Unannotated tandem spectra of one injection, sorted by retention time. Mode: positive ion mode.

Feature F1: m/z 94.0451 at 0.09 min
- 10-100%: 71.0294	80.0346
- 0-10%: 53.0392	56.9652	62.0242	67.0548	72.0281

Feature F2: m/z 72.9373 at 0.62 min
- 10-100%: 55.0547	57.0578	72.9374
- 0-10%: 53.0390	55.9348	56.0500	56.0580	71.0297

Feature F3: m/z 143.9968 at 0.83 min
- 10-100%: 84.9598	97.0076	102.9703	120.0236	122.0193
- 0-10%: 56.9653	60.9870	71.9521	78.9972	79.0181	88.0232	102.0130	104.0087	120.9809	121.0270	121.9663	125.9862	143.9967

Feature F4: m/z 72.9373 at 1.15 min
- 10-100%: 55.0547	57.0578	72.9374
- 0-10%: 53.0391	55.9349	56.0499	56.0581	59.5215	60.9581	62.9900

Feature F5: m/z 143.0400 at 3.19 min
- 10-100%: 79.0181	84.9598	88.0232	97.0077	102.9703	120.0237
- 0-10%: 56.9653	60.9581	60.9869	70.0129	72.9375	78.9973	97.0286	102.0131	113.9638	120.9810	125.9864	143.0408

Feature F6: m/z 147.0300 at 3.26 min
- 10-100%: 88.9527	97.0077	120.0237	122.0193	123.0227	123.9646	124.0150	128.9507	130.0081	142.0257
- 0-10%: 55.9348	78.9973	88.9687	105.9541	118.0649	128.9717	130.0290	147.0314

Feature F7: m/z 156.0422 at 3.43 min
- 10-100%: 72.9374	90.9478	113.9638	114.9660	115.9641	131.9743	156.0421
- 0-10%: 56.9653	73.9378	74.0968	74.9379	91.9485	92.9481	97.9913	105.0732	108.9586	132.9760	133.9747

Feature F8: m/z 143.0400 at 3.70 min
- 10-100%: 79.0180	84.9598	88.0232	97.0076	102.9702	120.0235
- 0-10%: 56.9652	60.9581	60.9868	70.0128	72.9374	78.9971	102.0129	118.9673	120.9806	121.0272	125.9863	143.0402

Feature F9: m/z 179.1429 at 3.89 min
- 10-100%: 56.9652	97.9913	116.0018	179.1427
- 0-10%: 72.9372	113.9637	119.0490	120.0527	131.9742	134.0122	139.0175	155.9748

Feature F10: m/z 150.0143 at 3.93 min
- 10-100%: 90.9032	99.0031	100.0244	122.0192	128.0194	150.0142
- 0-10%: 86.0255	86.9928	97.0077	105.0035	107.9503	118.0348	125.9619	130.9669	131.9296	132.0037	145.0351	146.0297

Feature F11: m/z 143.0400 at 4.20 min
- 10-100%: 70.0129	79.0180	84.9598	88.0232	97.0076	120.0236
- 0-10%: 56.9653	60.9581	60.9868	61.0077	78.9973	91.0278	97.0283	102.0130	102.9703	120.9809	125.9863	143.0400

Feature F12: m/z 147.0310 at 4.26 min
- 10-100%: 64.9276	88.9527	97.0077	122.0194	123.0226	123.9643	124.0149	142.0249
- 0-10%: 64.9551	78.9972	83.0131	105.9534	118.0652	120.0236	128.9503	130.0079	130.0286	147.0311

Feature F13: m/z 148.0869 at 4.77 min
- 10-100%: 88.9525	97.0075	130.0080	148.0868
- 0-10%: 55.0042	78.9971	89.9401	105.0335	106.9635	107.9506	113.8673	120.0235	121.0286	124.0147	125.9609	130.9669	131.0238

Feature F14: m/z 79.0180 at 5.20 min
- 10-100%: 56.9653	61.0111	63.9981	79.0214
- 0-10%: 52.0187	53.0025	60.0448	62.0189	65.5596	66.1593	67.5102	76.5155

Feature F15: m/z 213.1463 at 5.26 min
- 10-100%: 84.9599	88.0758	125.9865	131.9301	141.0002	143.9970	148.9436	149.9404	172.9566	213.1456
- 0-10%: 88.9527	90.9032	130.9334	158.0270	166.9534	167.9525	191.8255	195.1376

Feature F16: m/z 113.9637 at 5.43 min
- 10-100%: 71.0294	72.9374	80.0346	90.9477
- 0-10%: 59.0608	62.0241	68.0497	70.0655	71.9521	72.0810	83.0382	91.0011	94.0450	96.0804	100.0244	108.9582	113.9636

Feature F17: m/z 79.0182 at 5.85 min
- 10-100%: 61.0111	63.9982	79.0214
- 0-10%: 53.0029	56.9653	60.0447	62.0188	62.9902	67.5103	76.5155

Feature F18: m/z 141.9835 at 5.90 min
- 10-100%: 70.0129	79.0181	88.0233
- 0-10%: 56.9653	58.9612	59.9307	60.9581	61.0078	72.9375	75.1001	90.9475	97.0285	100.0246	102.0338	113.9637	118.9674	120.0237

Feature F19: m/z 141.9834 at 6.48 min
- 10-100%: 70.0129	79.0181	88.0233
- 0-10%: 56.9653	59.9308	60.9581	61.0076	97.0285	102.0340	118.9675	120.0237

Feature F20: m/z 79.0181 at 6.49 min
- 10-100%: 61.0111	63.9982	79.0214
- 0-10%: 52.0186	53.0027	56.9654	62.0189	62.9903

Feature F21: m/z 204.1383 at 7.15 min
- 10-100%: 113.9637	131.9742	154.9904	204.1390
- 0-10%: 64.0972	72.9374	90.9480	98.9690	112.9665	121.9567	122.0716	141.9996	162.1030	163.0509	163.0978	163.1109	187.0980

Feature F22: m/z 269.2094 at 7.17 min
- 10-100%: 80.9480	95.0855	269.2085
- 0-10%: 66.8933	71.0130	83.0860	97.1010	148.9709

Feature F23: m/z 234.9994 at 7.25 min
- 10-100%: 53.9317	57.0704	58.9609	75.0637	95.0853	99.9868	107.0849	117.9977	179.1066	206.2609

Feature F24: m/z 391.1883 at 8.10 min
- 10-100%: 149.0232	184.0746	391.1887
- 0-10%: 109.1004	139.0776	264.2701	276.1259	321.3455	337.2440	345.0970

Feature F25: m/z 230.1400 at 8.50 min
- 10-100%: 148.0867	189.1138	230.1416
- 0-10%: 82.0211	87.1199	172.0870	188.1181

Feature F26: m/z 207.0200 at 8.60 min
- 10-100%: 115.9641	133.9747	156.9908	184.0016
- 0-10%: 84.9458	84.9598	113.9638	116.9727	125.9864	138.9800	142.9750	143.9969	148.0867	165.1139	165.9911	166.0976	207.0174

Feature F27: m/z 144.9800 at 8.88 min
- 10-100%: 62.9295	103.9556	121.9662	144.9822
- 0-10%: 85.0397	120.9649	122.9708

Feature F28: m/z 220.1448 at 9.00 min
- 10-100%: 113.9637	137.9226	138.9589	155.9334	156.9697	179.9857	220.1432
- 0-10%: 131.9743	136.0876	155.9740	162.1030	173.9446	174.9798	177.1133	178.0968	178.1101	178.9496	179.0939

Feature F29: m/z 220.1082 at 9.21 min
- 10-100%: 113.9636	137.9228	138.9591	155.9333	156.9696	179.9857
- 0-10%: 121.0759	131.9736	136.0870	155.9748	161.1075	162.1028	174.1020	177.1139	178.0960	178.1095	178.9495	203.0928

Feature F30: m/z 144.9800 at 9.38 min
- 10-100%: 62.9294	103.9555	121.9661	144.9821
- 0-10%: 80.9395	85.0396	88.0759	120.9649	122.9703

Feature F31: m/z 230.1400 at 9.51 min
- 10-100%: 148.0869	188.0929	189.1137	230.1418
- 0-10%: 81.0108	149.0826	165.9628	171.0922	172.0875	188.1186	190.0970	213.1142

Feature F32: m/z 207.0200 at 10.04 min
- 10-100%: 115.9641	133.9746	184.0015
- 0-10%: 83.0605	84.9458	116.9726	124.0870	138.9794	148.0871	156.9907	165.1138	165.9910	166.0975	190.0978	207.0176

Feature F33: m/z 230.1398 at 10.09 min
- 10-100%: 148.0872	165.9632	189.1142	230.1413
- 0-10%: 59.9118	104.0261	118.9492	119.9568	136.9600	143.9806	161.9357

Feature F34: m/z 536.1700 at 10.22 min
- 10-100%: 73.0472	91.0574	149.0451	167.0555	281.0505	299.0615	300.0620	344.9782
- 0-10%: 95.0854	198.0908	221.0849	239.0950	283.0293	358.2036	359.0297	415.0379

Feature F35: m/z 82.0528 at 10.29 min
- 10-100%: 54.0344	67.0295	82.0528

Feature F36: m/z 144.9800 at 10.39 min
- 10-100%: 62.9295	103.9555	121.9661	144.9821
- 0-10%: 120.9650	122.9695

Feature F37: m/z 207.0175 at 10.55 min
- 10-100%: 115.9640	133.9746	184.0015
- 0-10%: 58.0655	83.0604	84.9457	116.0526	116.9722	123.0442	124.0871	148.0870	156.9907	165.1136	165.9909	166.0975	190.0981	207.0174

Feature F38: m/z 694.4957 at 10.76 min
- 10-100%: 57.0704	327.0770	383.1408	439.2039	495.2666	551.3302	607.3913
- 0-10%: 190.1627	201.8483	276.1544	314.7618	384.1416	389.7273	389.9174	440.2061	496.2681	552.3305	663.4526

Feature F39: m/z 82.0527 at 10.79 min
- 10-100%: 54.0343	67.0293	82.0526
- 0-10%: 55.0546

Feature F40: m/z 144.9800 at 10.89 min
- 10-100%: 62.9294	103.9555	121.9661	144.9821
- 0-10%: 120.9649	122.9706

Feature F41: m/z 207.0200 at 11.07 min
- 10-100%: 115.9641	133.9746	156.9907	184.0016
- 0-10%: 58.0655	83.0604	84.9458	116.0527	116.9726	138.9800	142.9748	148.0868	165.1135	165.9909	166.0977	207.0178

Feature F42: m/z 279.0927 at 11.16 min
- 10-100%: 90.9767	219.0573	279.0932
- 0-10%: 52.9032	58.0051	75.0837	78.8873	208.9192	223.1241	232.8078

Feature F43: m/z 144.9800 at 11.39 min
- 10-100%: 62.9294	103.9555	121.9661	144.9821
- 0-10%: 120.9648	122.9706

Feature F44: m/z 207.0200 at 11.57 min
- 10-100%: 115.9641	133.9746	156.9907	184.0014
- 0-10%: 116.9727	124.0869	138.9800	148.0870	165.1137	165.9911	166.0976	190.0970	207.0179

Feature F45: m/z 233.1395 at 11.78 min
- 10-100%: 59.0608	109.0761	124.0870	149.0819	150.1026	151.0980	173.1071	174.1024	175.0853	175.0991	175.1230	191.0917	191.1297	192.1130	216.1110	233.1413
- 0-10%: 96.9219	148.0866

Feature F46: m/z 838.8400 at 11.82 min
- 10-100%: 90.9766	158.9641	226.9516	362.9259
- 0-10%: 227.9545	294.9371	430.9148

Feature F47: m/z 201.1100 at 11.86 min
- 10-100%: 76.9332	78.9307	117.9595	118.9598	119.9571	135.9700	136.9708	137.9676	155.9748
- 0-10%: 77.9335	158.9865	159.9875	160.0869	160.9828	161.0830	161.0952	174.1030	177.9569

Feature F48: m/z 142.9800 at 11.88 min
- 10-100%: 59.9307	70.0128	79.0180	88.0232	100.9567	118.9674	120.9648
- 0-10%: 56.9653	60.9309	61.9282	77.9408	102.0336	102.9542	116.9517	116.9717	117.9599	119.9676	127.9676

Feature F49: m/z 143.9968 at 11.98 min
- 10-100%: 56.9652	70.0128	79.0180	88.0231
- 0-10%: 60.9580	61.0076	62.9293	80.0159	81.0144	84.9597	91.0278	102.0337	121.9660	122.0191

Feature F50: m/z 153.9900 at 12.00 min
- 10-100%: 71.9521	72.9374	90.9477	112.9666	113.9637	131.9742
- 0-10%: 70.9420	70.9582	89.0020	89.9626	98.0073	101.0109	108.9583	111.9683	112.9784	129.9789	130.9773	130.9888

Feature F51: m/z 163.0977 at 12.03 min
- 10-100%: 82.0139	100.0243	118.0349	121.9577	123.0401	140.0297	163.0978
- 0-10%: 80.9313	113.9635	122.0709	123.0791	139.9677	139.9819	140.9724	141.0504

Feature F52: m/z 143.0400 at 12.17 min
- 10-100%: 70.0129	79.0180	84.9598	88.0232	120.0236
- 0-10%: 56.9653	60.9581	61.0076	78.9972	97.0076	97.0285	102.0130	102.0338	102.9702	118.9673	120.9807	143.0404

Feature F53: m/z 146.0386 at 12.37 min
- 10-100%: 71.9296	88.9526	89.9399	97.0077	107.9504	120.0235	124.0147	125.9610	128.9507	130.0080	130.9664
- 0-10%: 55.9348	72.9374	78.9972	88.9683	90.9479	123.9645	128.9708

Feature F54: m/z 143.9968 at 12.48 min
- 10-100%: 79.0181	84.9598	88.0232	97.0077	102.9702	120.0236	122.0192
- 0-10%: 56.9652	70.0129	71.9523	78.9972	102.0130	104.0086	120.9809	121.0273	121.9661	125.9862	143.9968

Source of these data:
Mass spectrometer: Q Exactive
Sample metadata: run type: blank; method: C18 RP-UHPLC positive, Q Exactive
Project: cheese cultures - Jan 2018
Tags: cheese, bacteria, fungi, untargeted
